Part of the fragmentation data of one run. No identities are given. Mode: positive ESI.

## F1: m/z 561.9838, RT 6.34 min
133.085	100
425.190	71
177.113	43
449.215	30
352.161	29
221.138	27
415.251	23
558.291	20
134.091	20
426.194	20
397.225	18
371.231	18
558.259	18
320.192	17

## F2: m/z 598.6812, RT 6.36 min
133.085	100
177.112	41
221.138	14
598.687	9
131.069	9
113.058	8
134.089	7
371.227	6
195.123	5
415.253	5
239.150	5
327.203	5
311.124	5
503.306	5

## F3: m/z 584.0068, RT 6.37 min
133.085	100
177.112	52
221.137	18
131.069	10
327.203	10
584.011	10
371.227	9
113.059	8
155.099	8
95.048	8
239.149	7
415.250	7
459.279	7
320.187	6

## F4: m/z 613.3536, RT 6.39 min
133.085	100
325.173	46
177.112	42
613.359	15
326.175	13
221.139	11
303.190	11
322.165	10
371.228	7
131.068	7
327.199	7
175.096	6
239.150	6
113.059	5

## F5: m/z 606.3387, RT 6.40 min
303.191	100
286.165	19
133.060	18
304.195	16
268.154	7
285.181	5
133.085	3
287.169	3

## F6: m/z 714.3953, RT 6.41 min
133.085	100
303.191	68
714.399	59
177.112	58
155.098	24
221.138	22
199.125	22
102.066	22
710.527	19
133.060	19
286.164	17
304.195	17
124.080	16
146.093	15

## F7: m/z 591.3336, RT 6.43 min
133.085	100
303.193	95
325.172	55
177.112	48
326.174	44
134.026	34
304.191	32
146.092	26
155.101	25
491.278	24
102.065	23
286.163	21
481.260	19
265.165	17

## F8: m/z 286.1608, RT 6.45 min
238.086	100
135.116	46
97.063	29
133.060	26
99.007	25
107.084	23
153.126	16
239.091	15
284.091	15
116.033	14
165.070	9
95.085	9
173.059	9
98.022	8

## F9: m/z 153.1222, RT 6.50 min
103.053	100
105.069	55
105.043	34
115.053	34
104.056	25
128.061	22
106.071	15
126.047	13
117.070	8
133.065	8
129.067	7
132.093	7
145.065	7
95.048	6

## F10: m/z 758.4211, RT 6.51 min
133.085	100
177.111	42
758.424	40
199.124	16
102.067	16
221.138	14
155.098	13
124.080	12
265.168	11
168.107	9
243.152	9
131.070	8
146.092	8
430.146	7

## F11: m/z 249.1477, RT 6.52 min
224.082	100
105.068	51
120.080	43
121.075	38
97.990	34
131.069	31
115.053	28
103.056	27
172.020	25
109.989	24
153.890	23
123.006	22
129.071	21
187.007	21

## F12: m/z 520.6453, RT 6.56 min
133.085	100
177.112	73
155.098	51
221.138	43
124.080	36
102.066	32
199.125	28
146.093	25
243.152	21
265.165	13
168.107	8
309.191	5
175.097	5
134.089	5

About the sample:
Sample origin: Photorhabdus or Xenorhabdus
MS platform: impact
Preparation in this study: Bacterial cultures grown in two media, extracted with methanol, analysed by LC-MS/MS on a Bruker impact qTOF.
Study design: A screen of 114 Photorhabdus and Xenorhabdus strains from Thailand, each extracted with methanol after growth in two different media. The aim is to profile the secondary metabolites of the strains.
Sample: method: Bruker impact qTOF LC-MS/MS; material: bacterial culture extract; extract: methanol
Title: PhotoXeno Thai screen
